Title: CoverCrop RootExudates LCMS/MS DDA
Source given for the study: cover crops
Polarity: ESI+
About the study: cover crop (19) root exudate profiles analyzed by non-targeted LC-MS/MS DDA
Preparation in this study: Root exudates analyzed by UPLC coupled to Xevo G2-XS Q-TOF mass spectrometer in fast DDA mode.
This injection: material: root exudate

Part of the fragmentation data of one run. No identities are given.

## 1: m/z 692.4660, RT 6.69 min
89.0582 <291> 89.0664 <145> 103.0764 <331> 133.0859 <691> 145.0951 <200> 147.1035 <999> 161.1202 <148> 177.1105 <168> 177.1175 <125> 191.1287 <535> 205.1414 <144> 249.1686 <139> 337.2322 <147> 692.4588 <126>

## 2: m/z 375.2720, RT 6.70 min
152.1458 <89> 193.1371 <659> 196.1722 <101> 209.1219 <186> 211.1446 <717> 212.1519 <90> 250.1848 <91> 266.2078 <84> 275.2104 <100> 293.2220 <999> 293.2361 <288> 294.2048 <525> 294.2293 <207> 317.1747 <120>

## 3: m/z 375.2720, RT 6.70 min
138.1313 <136> 149.0961 <133> 193.1344 <407> 210.1460 <144> 211.1466 <370> 211.1621 <158> 250.1817 <116> 266.2172 <275> 267.2212 <108> 293.2217 <999> 293.2361 <277> 294.2162 <501> 333.2769 <131> 334.2695 <115>

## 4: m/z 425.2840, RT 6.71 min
59.0500 <451> 87.0473 <152> 112.1127 <834> 114.0896 <599> 114.0993 <278> 117.0855 <128> 117.0916 <439> 170.1547 <142> 202.9633 <309> 213.2005 <144> 220.9691 <390> 220.9777 <999> 341.2491 <126> 425.2787 <211>

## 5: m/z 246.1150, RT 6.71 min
91.0535 <590> 134.0973 <559> 141.0631 <525> 146.0968 <525> 148.0809 <406> 149.0288 <381> 155.0902 <686> 161.1212 <999> 164.1464 <584> 172.0882 <381> 174.1360 <365> 175.1405 <562> 181.0963 <373> 231.1084 <491>

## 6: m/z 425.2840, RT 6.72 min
59.0497 <240> 96.0893 <234> 112.1114 <277> 114.0919 <692> 114.0991 <227> 117.0928 <999> 166.1273 <184> 175.1328 <158> 202.9668 <194> 202.9780 <201> 209.1675 <201> 210.1463 <163> 220.9693 <310> 425.2804 <215>

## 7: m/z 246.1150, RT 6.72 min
81.0754 <326> 121.1035 <311> 131.0897 <471> 133.0988 <319> 141.0674 <507> 146.0663 <442> 160.1054 <281> 160.1109 <655> 165.1372 <275> 189.0544 <794> 190.0534 <275> 203.1707 <319> 205.0898 <999> 205.0974 <564>

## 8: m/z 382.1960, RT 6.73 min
114.0903 <478> 114.0974 <359> 131.0466 <235> 147.1263 <318> 165.0938 <440> 168.1357 <283> 209.1035 <254> 227.1747 <283> 234.0865 <448> 237.2208 <386> 246.1488 <999> 276.0329 <230> 339.2128 <317> 364.2736 <259>

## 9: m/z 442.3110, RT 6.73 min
59.0483 <157> 59.0530 <82> 109.0690 <72> 112.1120 <100> 114.0924 <138> 117.0892 <999> 117.0956 <504> 118.1000 <120> 133.0894 <79> 175.1332 <123> 185.1339 <83> 233.1717 <79> 392.1094 <76> 424.2177 <79>

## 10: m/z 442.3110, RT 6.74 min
115.0762 <191> 117.0905 <999> 117.0983 <810> 142.1286 <114> 149.0446 <182> 175.1341 <263> 188.1268 <115> 217.1400 <152> 231.1816 <109> 298.0849 <169> 310.2534 <154> 327.0503 <113> 383.2298 <204> 442.3093 <321>

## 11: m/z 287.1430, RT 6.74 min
205.0904 <731> 205.0985 <999> 270.2244 <193>

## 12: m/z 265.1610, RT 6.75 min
83.0858 <74> 101.0348 <999> 183.1145 <105>

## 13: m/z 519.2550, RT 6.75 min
247.1069 <48> 273.1296 <68> 279.1371 <103> 305.1041 <45> 327.1772 <34> 331.1676 <33> 419.2256 <999> 420.2178 <56> 420.2337 <66> 433.2432 <199>

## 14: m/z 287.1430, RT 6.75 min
205.0957 <999> 206.0968 <79> 270.2286 <93>

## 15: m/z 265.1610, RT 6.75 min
55.0550 <22> 83.0860 <94> 101.0348 <999> 183.1140 <104>

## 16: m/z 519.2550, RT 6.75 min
207.0722 <63> 265.1184 <90> 279.1306 <93> 279.1505 <62> 317.1624 <101> 354.2696 <52> 361.2280 <81> 375.2122 <55> 403.1770 <79> 419.2263 <999> 420.2285 <86> 433.2458 <273> 434.2492 <51> 450.3093 <52>

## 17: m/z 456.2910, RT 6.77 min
87.0461 <635> 101.0619 <999> 112.1142 <148> 114.0912 <82> 119.0996 <159> 153.0885 <72> 219.1297 <69> 269.0436 <65> 285.1729 <258> 295.0130 <67> 357.2209 <68> 411.2139 <64> 415.1763 <116> 438.3972 <64>

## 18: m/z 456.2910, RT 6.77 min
87.0433 <621> 101.0602 <999> 101.0691 <129> 103.0791 <104> 108.0967 <79> 155.1362 <88> 203.1517 <97> 205.1414 <82> 255.1729 <77> 312.1220 <71> 328.2009 <75> 334.2254 <70> 419.2567 <90> 456.2858 <264>

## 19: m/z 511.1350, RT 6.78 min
149.0236 <288> 189.0559 <27> 207.0657 <249> 247.0588 <31> 265.1074 <999> 266.1108 <107> 287.0891 <83>

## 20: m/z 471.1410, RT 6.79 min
149.0230 <999> 150.0265 <38> 161.0654 <20> 207.0651 <427> 208.0685 <25> 265.1063 <338>

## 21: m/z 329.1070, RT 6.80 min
114.1029 <146> 116.0759 <206> 117.0818 <146> 159.0484 <161> 159.1183 <267> 220.1210 <201> 246.1176 <170> 247.1223 <999> 247.1362 <712> 284.1999 <161> 297.1251 <158> 311.2723 <161> 312.2358 <152> 312.2708 <850>

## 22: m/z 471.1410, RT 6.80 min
149.0236 <999> 150.0276 <49> 161.0618 <21> 189.0558 <50> 207.0648 <367> 208.0702 <40> 265.1070 <334> 266.1185 <37>

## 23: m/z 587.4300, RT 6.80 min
100.1110 <774> 103.0763 <999> 460.2648 <675>

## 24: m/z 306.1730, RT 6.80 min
98.0609 <319> 112.1146 <212> 114.0918 <356> 126.0938 <223> 143.0869 <651> 179.1490 <246> 183.0779 <227> 187.1465 <359> 191.1114 <272> 196.1390 <208> 209.0899 <240> 225.1574 <999> 225.1702 <473> 270.2230 <371>

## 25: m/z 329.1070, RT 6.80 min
83.0882 <194> 116.0709 <407> 116.0795 <164> 145.0651 <199> 168.0789 <254> 185.1425 <134> 203.0778 <150> 244.1353 <139> 247.1288 <999> 247.1396 <230> 270.2326 <224> 289.1797 <120> 299.1951 <153> 312.2711 <546>

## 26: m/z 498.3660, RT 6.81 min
166.1246 <380> 210.1458 <337> 210.1559 <349> 228.1567 <411> 253.2371 <311> 254.2115 <277> 265.2252 <326> 266.2161 <375> 353.3176 <999> 353.3296 <490> 370.3503 <269> 392.2932 <591> 480.3791 <624> 498.3633 <259>

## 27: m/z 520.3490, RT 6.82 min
112.1103 <441> 114.0912 <307> 196.1799 <224> 207.0625 <246> 207.0705 <567> 228.1691 <288> 255.0815 <269> 257.0882 <213> 308.1768 <236> 346.2318 <269> 392.3244 <999> 392.3379 <209> 407.2783 <228> 420.2234 <323>

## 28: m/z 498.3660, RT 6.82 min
166.1238 <174> 166.1318 <130> 185.1176 <118> 210.1501 <999> 228.1616 <339> 253.2280 <218> 254.2130 <163> 265.2267 <133> 266.2216 <125> 335.3170 <119> 353.3188 <694> 392.2937 <320> 393.2763 <145> 480.3891 <213>

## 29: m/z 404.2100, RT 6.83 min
114.0915 <621> 114.0993 <633> 119.0911 <514> 166.1223 <506> 191.0657 <490> 207.0786 <580> 238.1372 <417> 267.1191 <424> 270.2512 <675> 278.1498 <424> 304.2303 <465> 306.2237 <465> 322.1522 <465> 404.2086 <999>

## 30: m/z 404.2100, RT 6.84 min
81.0703 <337> 114.0927 <757> 149.0946 <490> 166.1205 <414> 187.1558 <426> 209.1678 <401> 267.1366 <344> 270.2516 <312> 288.2837 <401> 305.1697 <337> 317.0521 <541> 322.2465 <477> 363.1865 <999> 369.2375 <516>

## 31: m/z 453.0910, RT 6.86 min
149.0234 <504> 150.0256 <42> 171.0073 <141> 185.0565 <28> 189.0552 <24> 207.0656 <999> 208.0671 <53> 208.0749 <36> 229.0479 <820> 230.0477 <42> 230.0563 <111> 265.1079 <506> 266.1041 <29> 266.1155 <35>

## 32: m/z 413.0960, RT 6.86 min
121.0293 <27> 149.0234 <657> 150.0274 <30> 189.0545 <458> 190.0588 <34> 207.0655 <148> 281.0471 <23> 297.0394 <999> 298.0425 <135> 355.0810 <267> 356.0857 <46>

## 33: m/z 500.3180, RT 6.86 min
87.0451 <999> 101.0577 <109> 101.0640 <185> 102.0628 <54> 112.1160 <54> 114.0920 <37> 142.1658 <44> 205.1513 <48> 295.2293 <37> 316.9230 <40> 452.8343 <38> 455.0955 <39> 455.1201 <59> 482.2066 <36>

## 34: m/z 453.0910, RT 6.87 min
149.0242 <477> 171.0078 <129> 189.0587 <43> 207.0657 <999> 208.0677 <64> 229.0473 <843> 230.0504 <65> 265.1088 <497> 266.1120 <69>

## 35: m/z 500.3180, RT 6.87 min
87.0443 <999> 101.0561 <152> 101.0623 <246> 101.1021 <34> 147.0502 <52> 229.0488 <129> 241.2101 <33> 251.1006 <39> 291.1354 <42> 325.1196 <33> 329.1911 <58> 403.1000 <39> 437.0776 <63> 440.2469 <39>

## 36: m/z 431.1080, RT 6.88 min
121.0300 <23> 149.0235 <999> 150.0277 <42> 189.0550 <138> 207.0653 <802> 208.0693 <67> 265.1075 <185> 266.1127 <22> 297.0394 <327> 298.0443 <42> 355.0811 <154> 356.0872 <27>

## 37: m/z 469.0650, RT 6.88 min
103.0768 <374> 114.0921 <255> 126.1328 <341> 149.0255 <999> 181.1509 <259> 189.0566 <201> 207.0629 <459> 273.1500 <255> 313.2072 <333> 370.1980 <406> 370.2100 <383> 393.0590 <251> 393.0732 <201> 452.1983 <242>

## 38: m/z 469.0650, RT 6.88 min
59.0503 <390> 135.0846 <397> 149.0242 <856> 209.1344 <479> 266.1123 <664> 273.1551 <454> 288.1325 <999> 353.0046 <356> 355.0665 <356> 370.2014 <958> 385.2039 <382> 388.3090 <472> 411.0603 <876> 441.3156 <630>

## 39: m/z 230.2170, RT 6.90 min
57.0734 <144> 62.0621 <136> 69.0628 <76> 114.1265 <76> 124.0847 <236> 131.0519 <147> 131.0905 <128> 142.0670 <136> 154.0737 <76> 190.1042 <109> 212.2311 <337> 212.2397 <999> 213.0784 <76> 216.0891 <109>

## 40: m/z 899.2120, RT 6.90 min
275.1953 <6> 353.0070 <12> 411.0431 <10> 469.0827 <127> 470.0786 <8> 470.0947 <9> 647.9374 <7> 841.1731 <7> 881.1860 <6> 882.2284 <7> 899.2082 <999>

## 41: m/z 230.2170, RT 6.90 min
62.0573 <351> 70.0780 <423> 95.0357 <297> 106.0682 <405> 128.0645 <279> 131.0893 <459> 143.0847 <297> 143.0934 <360> 148.0850 <378> 159.0786 <396> 186.1284 <297> 200.0711 <306> 212.2384 <999> 213.0524 <333>

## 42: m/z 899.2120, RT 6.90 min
353.0097 <9> 453.2006 <18> 454.1191 <9> 469.0838 <202> 469.2221 <9> 470.0800 <17> 573.3223 <10> 576.3163 <10> 582.3802 <11> 597.1703 <8> 730.5532 <14> 787.4053 <11> 891.1563 <16> 899.2106 <999>

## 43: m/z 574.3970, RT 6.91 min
89.0600 <312> 103.0751 <999> 115.0760 <124> 117.0891 <155> 117.0966 <145> 133.0913 <226> 147.1024 <507> 161.1177 <619> 175.1323 <139> 205.1456 <352> 219.1581 <146> 219.1678 <91> 249.1725 <92> 263.1869 <127>

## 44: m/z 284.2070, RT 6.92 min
95.0866 <29> 240.2332 <999>

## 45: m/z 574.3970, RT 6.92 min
59.0541 <84> 89.0606 <343> 101.0594 <150> 101.0674 <88> 103.0751 <999> 115.0764 <112> 117.0918 <143> 133.0848 <99> 147.1024 <655> 161.1171 <329> 191.1284 <80> 205.1483 <492> 219.1632 <191> 263.1838 <209>

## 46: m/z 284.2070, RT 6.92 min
183.1785 <55> 240.2326 <999>

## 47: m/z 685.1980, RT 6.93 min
149.0282 <241> 247.0957 <211> 265.1100 <929> 421.1162 <166> 453.1283 <549> 461.1419 <999> 471.1768 <219> 581.1749 <189> 640.3633 <162>

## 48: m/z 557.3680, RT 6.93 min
59.0521 <203> 87.0460 <267> 89.0600 <460> 101.0600 <364> 103.0771 <999> 117.0913 <212> 131.0821 <177> 133.0906 <183> 147.0981 <178> 147.1054 <532> 161.1189 <325> 219.1695 <166> 250.1837 <173> 363.1133 <162>

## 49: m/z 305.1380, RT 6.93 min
83.0857 <146> 107.0899 <285> 109.0698 <158> 111.0140 <164> 114.0851 <131> 129.0167 <127> 159.1263 <188> 166.1224 <176> 181.0631 <999> 194.1171 <137> 204.9892 <143> 206.0648 <303> 270.2373 <151> 288.1995 <223>

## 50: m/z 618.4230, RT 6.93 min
59.0488 <106> 89.0556 <110> 89.0621 <257> 101.0584 <123> 103.0768 <999> 133.0914 <156> 145.0919 <113> 147.1001 <592> 147.1096 <187> 161.1185 <788> 205.1410 <139> 205.1494 <320> 219.1633 <127> 365.2444 <125>

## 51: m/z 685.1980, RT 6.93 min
149.0300 <343> 265.1078 <999> 453.1139 <754> 461.1425 <763> 461.1577 <669> 557.2493 <456>

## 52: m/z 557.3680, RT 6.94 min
59.0472 <265> 87.0460 <410> 89.0581 <718> 101.0618 <459> 103.0744 <961> 103.0801 <423> 115.0774 <242> 117.0890 <283> 133.0874 <309> 147.1024 <999> 159.0664 <234> 161.1175 <463> 412.0435 <302> 557.3665 <397>

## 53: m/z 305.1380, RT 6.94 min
83.0847 <374> 111.0082 <580> 112.1135 <374> 145.1041 <419> 153.0669 <412> 165.1041 <488> 181.0622 <999> 181.0697 <778> 204.9785 <465> 206.0612 <782> 223.9949 <511> 270.2141 <670> 287.0869 <366> 288.2657 <587>

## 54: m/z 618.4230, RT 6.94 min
89.0619 <345> 101.0599 <307> 103.0735 <646> 103.0815 <554> 133.0873 <427> 145.0823 <271> 147.1002 <999> 147.1081 <233> 161.1159 <851> 161.1277 <312> 205.1466 <770> 219.1570 <461> 410.1640 <229> 618.4163 <369>

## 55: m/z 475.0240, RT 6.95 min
112.1093 <76> 114.0924 <183> 128.0778 <73> 149.0309 <87> 197.1713 <86> 207.0710 <94> 229.0412 <193> 229.0544 <269> 251.0243 <76> 265.1099 <129> 359.0225 <85> 417.0590 <999> 418.0584 <124> 418.0795 <96>

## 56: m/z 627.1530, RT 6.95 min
149.0265 <104> 157.0558 <137> 207.0671 <188> 215.0909 <217> 229.0450 <557> 229.0533 <999> 265.1107 <134> 277.1403 <133> 355.0835 <126> 413.1193 <376> 435.1107 <148> 453.1144 <235> 511.1625 <206> 523.1273 <118>

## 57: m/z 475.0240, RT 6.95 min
100.1142 <135> 112.1096 <95> 149.0210 <129> 171.0136 <217> 229.0442 <328> 229.0562 <190> 251.0311 <116> 265.1020 <145> 269.0406 <183> 270.1262 <147> 375.2119 <97> 413.2902 <150> 417.0571 <999> 418.0572 <272>

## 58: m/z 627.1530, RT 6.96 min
100.0783 <383> 207.1181 <362> 215.0554 <578> 215.0960 <852> 219.1213 <362> 229.0466 <999> 265.1060 <765> 269.1659 <459> 380.7524 <393> 435.0977 <342> 453.1170 <607> 486.5399 <449> 609.1522 <454> 609.1767 <757>

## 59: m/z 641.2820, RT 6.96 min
105.0343 <154> 174.0916 <999> 175.0964 <75> 202.0869 <619> 203.0902 <54> 347.1409 <109>

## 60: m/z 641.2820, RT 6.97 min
105.0342 <206> 174.0917 <999> 175.0953 <64> 202.0867 <571> 203.0911 <58> 347.1422 <80> 432.2298 <37>

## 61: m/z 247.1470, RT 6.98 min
67.0513 <408> 99.0481 <500> 105.0707 <418> 107.0602 <479> 115.0526 <408> 124.0874 <999> 140.0515 <336> 142.0660 <673> 145.1028 <408> 148.0878 <387> 189.0707 <347> 203.0930 <469> 233.1227 <979> 233.1381 <387>

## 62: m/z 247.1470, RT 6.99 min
109.1053 <430> 115.0577 <430> 119.0913 <589> 124.0832 <619> 131.0912 <999> 137.0965 <430> 138.0938 <310> 145.0958 <509> 149.0641 <380> 186.1114 <370> 187.0716 <589> 189.0626 <450> 206.0985 <440> 233.1208 <390>

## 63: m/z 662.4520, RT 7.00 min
89.0602 <397> 101.0594 <236> 103.0757 <432> 103.0824 <289> 133.0838 <293> 147.1021 <963> 159.1009 <156> 161.1177 <999> 175.1365 <151> 191.1306 <362> 205.1457 <401> 219.1611 <169> 645.4421 <251> 662.4604 <413>

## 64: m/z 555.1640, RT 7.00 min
149.0226 <537> 193.0479 <688> 207.0623 <367> 251.0883 <760> 251.1010 <468> 291.0946 <257> 292.0879 <205> 345.1337 <501> 349.1224 <336> 439.0913 <204> 439.1067 <979> 440.3541 <255> 497.1456 <999> 509.7426 <202>

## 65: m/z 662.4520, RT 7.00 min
89.0606 <340> 103.0766 <999> 117.0941 <140> 133.0867 <488> 147.1028 <980> 161.1120 <241> 161.1218 <467> 191.1308 <344> 205.1421 <466> 205.1510 <155> 219.1687 <197> 249.1690 <159> 263.1917 <133> 662.4590 <164>

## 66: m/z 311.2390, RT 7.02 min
83.0879 <118> 83.0939 <141> 100.1133 <269> 107.0884 <163> 112.1161 <140> 127.0824 <161> 147.0939 <139> 149.1341 <234> 166.1587 <999> 194.1552 <767> 211.1476 <155> 266.1590 <120> 293.2121 <120> 294.2243 <281>

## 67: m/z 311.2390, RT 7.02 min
83.0867 <429> 93.0735 <611> 95.0799 <462> 100.1143 <495> 109.0975 <495> 147.1230 <784> 149.0981 <438> 149.1330 <561> 150.1488 <487> 166.1571 <999> 175.0117 <982> 194.1531 <798> 194.1614 <803> 195.1727 <512>

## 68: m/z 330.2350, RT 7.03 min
74.0604 <40> 116.0707 <999> 117.0735 <38> 270.2428 <774> 271.2463 <129>

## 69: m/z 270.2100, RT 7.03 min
74.0602 <178> 116.0708 <999>

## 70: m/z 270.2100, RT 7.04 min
74.0592 <183> 74.0638 <87> 116.0709 <999> 117.0750 <43>

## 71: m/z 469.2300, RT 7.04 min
141.0672 <120> 141.0762 <31> 149.0936 <32> 149.1014 <34> 159.0765 <999> 160.0890 <34> 201.1635 <57> 219.1055 <40> 229.1614 <162> 247.1654 <33> 247.1750 <97> 257.1518 <81> 275.1646 <159> 451.2468 <117>

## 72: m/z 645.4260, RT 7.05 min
87.0487 <138> 89.0620 <506> 101.0627 <303> 103.0767 <575> 115.0773 <126> 133.0800 <120> 133.0923 <404> 147.1034 <999> 161.1178 <220> 191.1306 <119> 205.1451 <147> 207.0695 <106> 310.7044 <161> 589.7977 <103>

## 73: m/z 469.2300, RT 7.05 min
72.0437 <60> 141.0650 <105> 141.0716 <66> 149.0945 <67> 159.0773 <999> 201.1669 <60> 219.1047 <67> 229.1607 <164> 247.1706 <133> 257.1526 <71> 275.1657 <105> 387.2363 <43> 451.2433 <67> 452.2513 <57>

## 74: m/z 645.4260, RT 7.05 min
69.0090 <159> 89.0592 <729> 101.0595 <286> 103.0789 <336> 103.0863 <130> 115.0737 <137> 117.0922 <150> 133.0876 <571> 147.1022 <999> 161.1186 <174> 205.1469 <359> 474.2372 <111> 595.8736 <129> 628.4218 <131>

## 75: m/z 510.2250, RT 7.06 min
86.0970 <45> 149.0221 <33> 189.0596 <28> 207.0659 <155> 216.1039 <84> 248.1290 <50> 265.1078 <999>

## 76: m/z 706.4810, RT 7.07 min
89.0616 <630> 103.0775 <629> 115.0743 <216> 133.0869 <467> 133.0946 <133> 147.1031 <999> 161.1161 <588> 177.1159 <158> 189.1104 <233> 205.1466 <714> 249.1698 <205> 351.2462 <197> 689.4780 <186> 706.4882 <626>

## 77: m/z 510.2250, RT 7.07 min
207.0665 <152> 265.1074 <999>

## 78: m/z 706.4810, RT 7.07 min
89.0609 <279> 101.0623 <455> 103.0795 <475> 133.0815 <126> 133.0876 <438> 147.1027 <999> 161.1185 <258> 191.1253 <166> 205.1435 <344> 351.2400 <127> 395.2760 <129> 409.2897 <164> 410.3067 <131> 689.4621 <144>

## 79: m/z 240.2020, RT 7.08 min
57.0712 <183> 67.0591 <73> 71.0840 <228> 71.0907 <101> 79.0577 <80> 81.0710 <237> 83.0855 <147> 85.1036 <430> 95.0865 <999> 97.1018 <97> 109.1024 <870> 165.1643 <88> 183.1747 <569> 210.1316 <58>

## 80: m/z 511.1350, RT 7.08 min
149.0240 <31> 189.0567 <26> 207.0656 <179> 265.1071 <999> 266.1099 <103>

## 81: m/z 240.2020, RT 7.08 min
55.0572 <90> 57.0724 <160> 67.0564 <160> 67.0602 <102> 71.0857 <231> 81.0692 <243> 83.0880 <152> 85.1021 <156> 95.0864 <999> 97.1030 <94> 109.1024 <526> 123.1185 <83> 183.1749 <257> 211.1396 <62>

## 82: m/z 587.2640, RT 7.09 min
587.1722 <165> 587.2820 <999> 587.3421 <7>

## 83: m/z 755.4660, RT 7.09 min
755.3625 <166> 755.4755 <999>

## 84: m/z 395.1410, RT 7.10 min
133.0689 <577> 167.0435 <875> 183.1198 <824> 196.1735 <721> 209.1151 <577> 220.0973 <618> 241.1044 <504> 251.0533 <627> 251.0629 <999> 276.2031 <782> 335.2210 <628> 349.1724 <556> 355.1789 <652> 395.1405 <647>

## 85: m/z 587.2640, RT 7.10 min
587.1724 <726> 587.2824 <999>

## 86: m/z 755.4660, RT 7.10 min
755.3625 <203> 755.4756 <999>

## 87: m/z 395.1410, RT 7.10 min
95.0954 <518> 111.1094 <670> 114.0991 <556> 153.1263 <569> 175.1542 <632> 197.1176 <556> 200.1492 <733> 210.1229 <493> 237.1198 <999> 251.0495 <518> 288.1788 <556> 313.1540 <594> 323.1935 <544> 355.1899 <758>

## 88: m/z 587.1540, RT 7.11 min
587.1719 <999> 587.2828 <261> 587.4135 <15>

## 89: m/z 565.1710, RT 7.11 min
421.1098 <75> 457.1324 <999> 458.1359 <172>

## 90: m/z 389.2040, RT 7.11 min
112.0479 <379> 135.0892 <417> 151.1145 <356> 185.1339 <379> 193.0879 <557> 225.1660 <417> 244.1365 <340> 249.1221 <348> 273.2078 <572> 289.1158 <425> 289.2249 <348> 302.0854 <402> 320.2484 <456> 389.2016 <999>

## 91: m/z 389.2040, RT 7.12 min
119.0831 <252> 125.0994 <187> 148.0462 <204> 184.1776 <256> 227.1405 <204> 238.1164 <285> 289.1399 <272> 291.1493 <468> 307.1846 <410> 308.2253 <259> 327.2060 <293> 342.1702 <187> 349.1897 <268> 389.1990 <999>
